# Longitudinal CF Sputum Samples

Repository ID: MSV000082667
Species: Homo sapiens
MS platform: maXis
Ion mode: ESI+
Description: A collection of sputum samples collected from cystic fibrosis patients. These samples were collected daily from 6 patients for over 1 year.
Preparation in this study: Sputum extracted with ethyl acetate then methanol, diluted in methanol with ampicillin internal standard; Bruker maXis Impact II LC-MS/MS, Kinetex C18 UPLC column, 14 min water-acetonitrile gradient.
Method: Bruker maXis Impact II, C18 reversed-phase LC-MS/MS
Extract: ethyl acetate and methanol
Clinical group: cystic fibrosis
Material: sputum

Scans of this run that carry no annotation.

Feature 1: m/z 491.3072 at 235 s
284.123;100
203.139;89
468.365;70
155.083;42
383.277;39
256.128;38
86.101;35
486.257;31
355.280;21
397.206;19
469.367;18
285.127;17
384.275;16
102.061;15
366.249;14
263.140;14
369.216;13
225.173;13
253.166;12
112.088;11
120.086;11
325.719;11

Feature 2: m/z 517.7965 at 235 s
120.083;100
173.131;79
201.088;60
201.124;41
102.059;29
215.140;25
205.099;21
235.116;19
132.107;16
459.239;15
389.220;15
129.103;14
341.216;12
172.113;12
228.170;11
202.093;11
177.105;11
185.132;11
241.117;11
128.111;11
249.118;11
216.151;10

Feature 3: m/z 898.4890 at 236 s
898.491;100
767.398;29
754.430;24
438.236;22
654.312;16
768.392;9
525.269;8
755.430;7
244.129;7
880.470;7
749.387;7
655.314;6
668.357;5
410.254;5
626.316;5
339.172;5
374.227;5
211.144;5
507.254;5
896.499;5
389.183;5
636.298;4

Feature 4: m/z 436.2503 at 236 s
129.103;100
386.176;81
186.124;65
120.083;41
271.151;34
226.120;33
166.090;31
314.192;30
102.056;26
143.120;25
279.167;24
272.158;23
233.145;20
183.148;19
243.142;19
86.100;18
386.246;17
297.168;17
88.045;16
136.074;16
433.873;16
87.102;16

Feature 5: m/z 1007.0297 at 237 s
1007.033;100
1004.526;6
1002.560;4
861.906;4
817.428;4
244.129;4
585.310;4
1004.608;4
611.815;3
932.591;3
305.169;3
843.637;3
861.381;3
991.607;3
544.228;3
938.301;3
310.142;3
721.791;3
843.439;3
1004.937;3
501.730;3
766.378;3

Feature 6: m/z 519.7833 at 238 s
215.139;100
120.083;52
132.104;45
235.119;43
279.169;40
398.180;28
245.186;28
477.244;26
243.135;26
399.257;24
197.129;22
459.234;22
86.099;20
207.125;17
388.154;16
143.118;16
370.182;15
155.083;12
277.115;12
431.239;11
129.066;11
465.192;10

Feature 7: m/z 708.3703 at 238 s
415.253;100
708.374;84
640.320;55
583.778;54
640.820;45
584.279;40
280.163;37
592.787;36
649.333;35
706.401;34
416.253;34
231.171;27
185.094;27
86.102;26
314.151;25
298.179;22
593.278;22
303.147;21
562.322;20
649.834;20
563.335;19
635.328;18

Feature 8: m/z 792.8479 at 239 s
229.155;100
230.158;23
263.137;21
585.299;21
699.235;20
559.247;16
789.432;16
472.267;14
789.467;14
586.303;13
469.187;12
790.434;11
748.813;10
713.356;10
647.020;10
247.131;9
418.231;9
535.306;9
532.694;9
725.962;9
758.945;9
789.877;9

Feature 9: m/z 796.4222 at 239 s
796.428;100
229.155;88
263.141;78
585.305;45
793.405;41
586.299;38
794.409;24
579.748;23
664.858;22
264.145;22
788.797;22
794.784;22
292.104;20
323.173;20
645.299;19
407.231;18
610.341;18
708.005;18
794.370;18
475.259;17
263.093;16
456.185;16

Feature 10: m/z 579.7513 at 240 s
579.748;100
465.166;12
523.712;11
526.289;11
380.140;10
481.531;10
500.221;9
159.093;9
523.211;8
424.231;8
469.221;8
390.178;8
316.229;8
120.080;7
448.950;7
454.744;7
575.659;7
530.044;7
530.947;7
251.102;7
229.163;7
567.939;7

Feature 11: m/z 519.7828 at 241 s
215.139;100
235.119;92
398.179;39
132.104;35
86.100;32
459.232;31
477.242;23
197.128;21
243.133;18
245.188;15
431.233;14
399.264;13
207.125;11
519.783;10
399.181;10
216.142;9
460.236;8
236.120;8
166.063;7
120.082;7
172.108;7
318.143;7

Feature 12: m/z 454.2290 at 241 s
230.077;100
343.161;68
132.104;58
272.162;22
315.159;19
113.078;18
277.120;17
231.082;16
173.127;16
229.155;15
86.104;15
120.089;14
166.086;14
249.120;12
199.182;12
114.059;12
84.083;11
255.133;11
185.057;10
227.173;9
226.119;9
129.103;9

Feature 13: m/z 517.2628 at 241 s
235.119;100
215.140;93
398.178;50
132.103;43
477.245;27
86.100;27
459.231;26
431.233;24
245.185;23
197.128;22
243.135;21
236.123;21
207.122;19
120.082;15
216.142;15
440.244;14
511.262;14
460.238;12
143.119;12
279.167;11
293.114;11
102.058;10

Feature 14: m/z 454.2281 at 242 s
230.078;100
343.161;76
86.101;39
132.106;31
277.119;28
120.081;25
272.160;20
202.080;19
233.167;18
344.164;18
113.074;17
229.155;17
417.178;14
261.155;13
114.056;13
315.168;11
276.132;11
201.124;10
255.135;10
102.058;9
231.085;9
298.150;9

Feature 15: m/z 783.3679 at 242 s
415.233;100
369.138;82
466.190;71
551.280;41
183.148;38
579.275;38
211.143;37
416.237;31
467.193;20
468.198;12
370.144;12
184.151;12
580.285;11
449.162;11
371.142;10
525.276;9
421.173;9
229.156;8
205.097;8
86.098;8
535.257;8
438.193;7

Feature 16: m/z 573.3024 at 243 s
201.124;100
229.153;53
229.116;41
497.599;32
215.141;30
129.107;28
120.084;28
169.101;25
330.164;25
497.264;22
245.130;22
217.131;22
86.101;21
326.168;21
497.925;19
243.132;18
207.112;17
316.146;16
567.296;15
183.149;15
227.113;14
211.145;13

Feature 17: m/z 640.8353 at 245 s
263.137;100
229.154;31
226.122;13
638.383;11
323.167;10
585.305;10
240.173;10
166.091;9
541.768;9
570.264;9
86.103;8
293.109;8
300.149;8
565.982;8
230.126;8
455.234;8
572.840;8
415.255;8
397.206;8
201.128;8
553.800;8
238.120;7

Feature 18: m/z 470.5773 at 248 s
225.098;100
424.710;82
132.106;66
425.207;65
110.076;60
155.085;48
136.075;48
208.075;47
372.166;34
240.169;33
235.118;30
373.176;24
197.101;22
166.064;22
86.103;20
198.104;19
245.187;18
410.706;17
207.128;17
381.685;16
398.176;15
417.250;15

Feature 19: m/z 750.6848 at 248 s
681.318;100
681.810;75
232.128;73
159.094;58
574.280;48
360.105;47
313.125;45
507.217;45
573.272;45
748.400;44
390.143;44
694.293;44
682.324;41
233.139;40
110.077;39
487.311;38
620.253;38
672.313;38
215.111;38
626.168;36
136.082;36
637.298;36

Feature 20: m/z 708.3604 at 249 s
562.321;100
415.253;91
430.156;67
640.816;61
706.362;49
705.360;48
416.254;44
563.317;41
641.313;36
705.868;31
280.167;27
231.173;27
684.294;25
167.079;24
641.808;24
708.366;22
359.117;20
212.141;20
201.122;19
584.276;18
425.252;18
314.149;18

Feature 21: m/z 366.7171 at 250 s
120.082;100
143.120;60
185.092;38
171.110;31
167.082;25
314.150;22
158.118;19
318.180;18
332.156;17
115.074;16
273.164;15
121.085;14
157.103;13
280.160;12
217.137;11
187.089;11
113.063;11
231.169;10
185.129;10
329.119;9
99.066;9
116.105;9

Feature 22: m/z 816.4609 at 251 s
816.458;100
596.318;38
614.329;34
727.413;23
501.242;22
586.329;22
300.171;19
502.248;15
428.241;15
568.321;14
272.175;13
799.438;12
263.146;12
597.310;12
587.331;12
297.158;12
728.421;11
287.169;10
315.168;10
243.167;10
517.289;10
483.226;9

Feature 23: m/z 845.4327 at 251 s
845.432;100
415.252;38
416.256;21
843.375;21
843.114;15
843.882;15
562.332;13
231.172;12
843.631;12
786.916;10
778.389;8
842.952;8
787.399;8
565.277;6
724.853;6
787.885;5
563.318;5
639.310;5
843.457;5
634.258;5
730.856;5
121.091;5

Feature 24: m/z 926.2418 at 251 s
922.007;100
632.342;86
923.013;44
633.336;37
523.784;27
780.409;27
779.397;21
472.238;18
415.240;17
585.304;17
341.181;16
552.801;16
458.248;14
924.017;13
524.285;11
827.149;11
460.239;11
923.493;11
438.237;11
842.669;11
886.130;10
694.402;10

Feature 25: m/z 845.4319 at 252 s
845.428;100
415.253;70
843.883;22
562.321;22
843.378;21
843.127;20
843.615;19
705.277;18
319.178;12
276.133;12
730.349;12
229.154;11
778.376;11
638.311;10
842.928;9
777.883;9
416.247;9
843.478;9
815.348;8
841.430;7
786.888;7
721.344;6

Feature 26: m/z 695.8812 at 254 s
357.175;100
428.211;84
265.154;50
258.106;47
329.181;36
527.281;33
393.249;28
215.141;21
613.334;20
564.311;19
343.156;19
615.358;15
604.350;14
240.103;14
563.809;14
352.160;14
394.254;14
358.189;13
249.156;13
694.320;13
642.352;12
129.103;12

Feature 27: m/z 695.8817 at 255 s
357.178;100
428.215;81
258.108;67
527.280;42
265.154;41
393.248;39
563.807;28
240.098;27
329.179;24
613.341;16
358.179;15
129.103;14
506.330;12
259.112;12
429.214;11
528.282;10
166.089;9
529.258;9
242.187;9
564.312;9
693.365;9
359.150;8

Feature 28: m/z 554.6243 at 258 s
276.134;100
120.082;45
389.216;33
279.167;29
165.104;21
230.078;18
277.143;15
121.088;13
202.084;13
110.073;12
390.226;12
259.111;12
201.126;11
86.104;11
166.091;10
387.210;9
522.799;9
407.227;9
136.076;9
343.193;8
517.317;7
249.122;7

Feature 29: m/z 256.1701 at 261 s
152.065;100
165.071;92
167.087;67
166.078;30
153.066;17
141.070;11
169.069;7
168.062;5
168.088;5
154.073;5
155.062;4
115.056;3
151.052;3
150.047;3
140.060;3
164.064;3
150.067;3
204.089;3

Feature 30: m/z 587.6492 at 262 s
120.084;100
329.141;99
397.211;82
86.101;78
587.650;68
229.120;56
230.076;54
169.105;52
197.092;49
129.106;48
214.115;47
578.302;45
422.749;41
517.311;40
342.208;37
408.693;32
446.271;32
458.204;31
582.304;31
258.161;30
551.264;30
414.264;30

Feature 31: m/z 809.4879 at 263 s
809.487;100
712.426;25
708.421;23
743.437;17
584.323;15
651.371;15
707.930;14
594.833;14
637.372;14
743.937;14
316.218;12
708.928;12
455.291;11
805.450;11
807.407;11
229.125;10
652.872;10
636.781;10
623.578;9
744.445;9
806.422;9
538.280;9

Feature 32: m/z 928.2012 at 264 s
782.425;100
800.424;77
687.342;65
486.273;56
783.424;55
928.192;45
559.344;40
745.423;32
600.309;29
801.426;24
373.189;23
279.129;21
543.295;20
632.339;20
914.511;17
913.508;15
669.386;13
525.287;12
764.410;10
446.256;9
688.339;9
770.149;9

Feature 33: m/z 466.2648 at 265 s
159.092;100
272.176;48
373.183;47
159.116;39
187.111;23
160.097;14
132.105;14
86.102;12
212.136;11
312.179;10
132.083;10
315.165;10
370.174;9
171.112;9
300.168;8
213.139;8
297.157;8
283.139;8
133.112;8
282.193;8
382.240;7
273.178;7

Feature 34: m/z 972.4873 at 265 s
643.254;100
756.336;92
644.255;67
855.402;56
572.220;50
501.178;36
757.347;34
573.221;23
856.417;19
506.943;16
729.400;15
502.181;13
215.139;13
330.246;12
473.204;12
120.086;11
941.500;11
217.152;11
794.222;10
205.123;10
758.343;10
898.048;10

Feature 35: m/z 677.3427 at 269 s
677.340;100
349.149;97
120.083;84
331.136;34
448.218;32
174.087;29
564.314;26
612.292;23
202.080;22
668.835;20
219.155;17
417.243;16
576.805;15
247.146;15
645.411;15
288.210;14
577.312;14
646.103;14
332.139;14
565.319;14
660.318;14
159.111;13

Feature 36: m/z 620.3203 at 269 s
207.114;100
564.315;44
235.108;41
620.318;39
120.088;21
288.200;20
397.213;18
565.316;18
334.173;17
554.790;17
191.101;15
219.147;15
215.142;13
357.079;13
458.738;12
431.206;12
208.117;12
259.105;11
214.118;10
330.167;10
546.205;10
197.131;9

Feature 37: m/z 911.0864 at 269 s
911.082;100
682.361;24
486.229;12
215.140;10
870.118;10
664.057;10
860.335;9
380.165;9
132.991;9
907.894;9
363.192;9
823.660;9
426.280;9
312.189;9
675.101;8
864.065;8
662.851;8
903.462;8
488.270;7
901.423;7
858.375;7
860.396;7

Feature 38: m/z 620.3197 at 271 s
229.153;100
207.114;95
279.164;91
334.169;85
132.105;78
249.132;71
415.975;68
620.322;64
618.350;56
610.025;53
494.328;51
293.184;50
321.688;50
511.782;50
125.133;48
235.112;47
459.210;46
145.059;45
455.282;45
86.099;45
132.086;44
199.181;44

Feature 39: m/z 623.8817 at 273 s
622.025;100
215.140;17
187.144;12
129.101;9
235.115;8
166.091;8
284.193;7
564.326;7
157.096;6
303.176;6
621.826;6
527.198;6
86.101;6
470.728;6
619.133;5
143.125;5
579.334;5
173.056;5
172.157;5
559.320;5
496.342;5
190.079;5

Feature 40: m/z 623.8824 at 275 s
622.029;100
187.147;14
235.112;12
129.105;10
502.246;8
603.319;8
329.161;7
277.117;7
565.862;6
432.154;6
215.134;6
229.158;5
268.121;5
113.078;5
327.683;5
460.984;5
208.117;5
120.083;5
344.197;5
519.558;5
331.203;5
482.313;5

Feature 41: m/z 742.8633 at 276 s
742.857;100
579.249;19
564.323;17
677.394;17
733.869;17
246.087;15
247.096;15
448.212;14
417.242;13
434.183;13
333.127;13
565.309;12
315.107;10
435.155;10
104.055;10
580.252;10
734.370;10
480.198;9
229.064;8
563.245;8
695.284;8
732.907;8

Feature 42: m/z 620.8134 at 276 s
247.112;100
120.085;98
113.072;95
229.154;58
414.197;58
486.716;50
561.579;48
412.266;47
338.703;44
542.734;41
131.117;41
590.298;40
417.187;40
367.134;39
437.185;39
207.105;38
339.235;38
334.186;38
457.245;38
568.269;36
585.024;36
210.100;36

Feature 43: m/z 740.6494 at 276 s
246.089;100
734.358;45
579.258;41
678.322;36
333.125;34
462.178;32
733.855;32
564.299;29
248.086;27
529.235;25
229.072;23
104.056;22
118.090;22
735.346;21
737.736;21
288.205;21
545.284;20
325.173;20
708.100;20
551.273;19
604.825;19
619.970;18

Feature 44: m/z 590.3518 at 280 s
342.201;100
442.263;46
229.118;41
201.129;35
212.105;29
200.142;28
425.239;28
441.271;25
230.120;21
443.273;20
325.194;17
298.187;16
440.290;15
326.191;15
343.213;14
297.192;13
231.074;12
509.281;12
424.265;11
494.202;11
167.080;11
484.191;11

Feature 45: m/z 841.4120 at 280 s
841.408;100
202.091;20
349.151;20
797.379;19
440.217;14
562.272;13
796.898;13
806.366;13
839.504;12
349.189;12
740.501;11
670.562;11
617.804;10
712.026;10
691.872;10
395.107;10
724.728;10
276.121;10
115.045;9
294.118;9
724.367;9
817.641;9

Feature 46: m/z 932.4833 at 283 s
932.489;100
201.125;12
816.628;11
474.757;11
284.210;10
327.120;10
120.092;9
913.463;9
779.004;9
877.060;9
313.186;9
843.773;9
209.079;8
928.959;8
429.268;8
650.901;8
584.266;8
829.440;8
670.383;8
455.181;8
558.193;8
593.321;8

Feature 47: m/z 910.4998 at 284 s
486.232;100
229.157;56
169.134;49
425.274;34
682.356;30
458.243;29
487.238;23
583.288;22
683.351;18
373.149;18
654.361;15
459.242;14
230.163;12
197.133;10
374.156;9
231.156;7
684.373;6
157.097;6
426.271;5
584.291;5
655.368;5
232.165;5

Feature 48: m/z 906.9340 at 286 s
906.934;100
682.362;60
486.245;28
425.274;25
229.158;22
779.398;13
863.923;12
882.941;11
903.932;11
683.357;11
885.641;10
258.110;10
842.673;10
583.280;9
650.365;9
719.849;9
246.087;9
905.388;9
410.993;9
854.104;9
201.087;9
520.353;8

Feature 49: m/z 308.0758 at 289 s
160.976;100
158.976;84
159.978;20
238.055;14
202.074;9
240.059;9
165.009;7
203.085;7
191.080;7
115.056;6
193.035;6
241.093;6
161.982;6
231.040;6
161.015;5
221.093;5
162.021;5

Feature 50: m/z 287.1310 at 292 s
166.078;100
165.072;69
201.050;19
203.044;10
167.084;10
202.051;9
105.079;7
123.084;7
192.888;5
183.082;5
121.063;5
129.073;5
91.059;4
175.032;4
184.118;4
158.977;4
218.142;3
151.009;3
154.937;3
207.027;3

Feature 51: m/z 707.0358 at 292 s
229.157;100
246.090;21
230.163;18
665.341;11
120.083;11
688.575;11
704.363;11
275.036;10
345.184;10
475.341;9
410.693;9
555.554;9
155.078;9
593.825;9
661.718;9
679.819;8
149.071;8
699.864;8
169.100;8
679.859;8
123.044;8
344.191;8

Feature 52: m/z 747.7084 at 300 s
747.708;100
246.092;43
703.368;20
435.169;18
333.123;15
742.372;15
741.366;11
104.057;11
463.168;11
202.077;11
480.194;11
580.259;8
517.312;8
741.691;8
551.263;8
247.096;8
742.039;8
436.179;7
660.351;7
605.542;7
218.102;7
307.139;7

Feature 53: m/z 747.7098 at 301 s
747.712;100
246.091;65
742.030;29
741.701;23
333.118;21
741.371;21
703.369;17
480.186;13
660.363;12
517.312;12
579.260;11
104.056;10
587.326;10
229.059;10
446.283;10
704.375;9
315.109;9
435.181;9
742.363;8
218.099;8
247.096;8
434.183;8

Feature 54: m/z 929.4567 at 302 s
929.454;100
919.951;14
846.435;12
890.319;11
430.226;11
923.710;10
923.437;10
250.181;10
906.174;10
796.470;9
288.202;9
920.904;9
923.381;9
736.461;9
476.234;9
754.352;8
776.896;8
862.984;8
304.110;8
671.441;8
720.918;8
786.437;8

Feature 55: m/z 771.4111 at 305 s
771.412;100
292.068;6
247.140;6
277.034;6
557.276;6
310.213;6
767.030;6
705.829;5
560.690;5
204.092;5
343.167;5
500.916;5
104.053;5
252.104;5
285.158;5
530.824;5
443.182;5
695.392;5
722.683;5
755.863;5
201.126;5
234.131;5

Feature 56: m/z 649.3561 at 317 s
229.155;100
217.142;20
86.100;20
104.054;17
230.163;17
485.271;14
245.135;12
428.253;11
231.100;11
570.361;11
383.227;10
489.275;9
462.738;9
636.841;9
202.081;9
431.893;8
555.633;8
598.362;8
599.360;8
140.070;8
252.147;8
623.345;8

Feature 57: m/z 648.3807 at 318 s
229.156;100
217.138;32
428.244;29
86.101;22
470.256;21
315.171;17
598.346;17
245.134;15
496.300;14
410.234;13
284.195;13
485.269;9
343.250;9
434.256;9
230.162;9
623.358;8
600.593;8
632.848;8
172.074;8
213.161;8
626.355;8
645.320;8

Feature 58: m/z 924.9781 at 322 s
922.009;100
923.014;36
924.966;11
253.121;5
869.459;4
915.005;3
887.218;3
731.397;3
758.393;3
730.413;3
159.093;3
743.096;3
865.499;2
923.143;2
251.123;2
188.112;2
211.108;2
819.933;2
721.379;2
780.421;2
453.234;2
317.164;2

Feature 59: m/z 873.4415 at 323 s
871.769;100
871.432;72
373.190;23
345.193;19
873.445;13
260.105;11
804.083;7
175.093;6
865.758;5
522.794;5
618.285;5
374.201;5
866.433;4
504.231;4
601.241;4
347.195;4
382.193;3
854.042;3
216.101;3
786.982;3
86.101;3
777.938;3

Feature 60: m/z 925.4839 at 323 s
922.008;100
923.013;33
923.980;20
254.115;7
253.119;6
869.481;4
366.197;4
787.417;4
136.082;3
821.212;3
868.945;3
923.883;3
587.312;3
789.914;3
566.316;3
816.903;3
364.201;3
881.465;3
515.230;3
745.330;3
274.133;3
384.197;3

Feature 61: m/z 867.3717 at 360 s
453.165;100
454.167;23
455.168;11
437.192;5
457.215;3
605.544;3
453.093;3
336.057;3
606.542;3
540.297;2
719.757;2
215.139;2
793.900;2
86.104;2

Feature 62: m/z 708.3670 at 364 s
437.192;100
438.195;43
136.078;13
129.106;11
487.770;10
303.140;10
413.194;9
426.001;9
692.362;9
337.250;9
104.058;9
84.050;8
437.313;8
119.089;8
294.083;8
251.147;8
571.814;8
284.928;8
641.005;8
398.251;7
138.078;7
211.209;7

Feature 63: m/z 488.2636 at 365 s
119.089;100
135.081;59
120.101;19
133.065;12
282.153;12
147.078;12
256.007;10
203.022;10
161.015;9
261.092;9
265.071;9
84.086;9
341.025;9
85.104;9
121.099;8
247.081;8
135.121;8
168.915;8
453.155;7
235.144;7
141.088;6
153.090;6
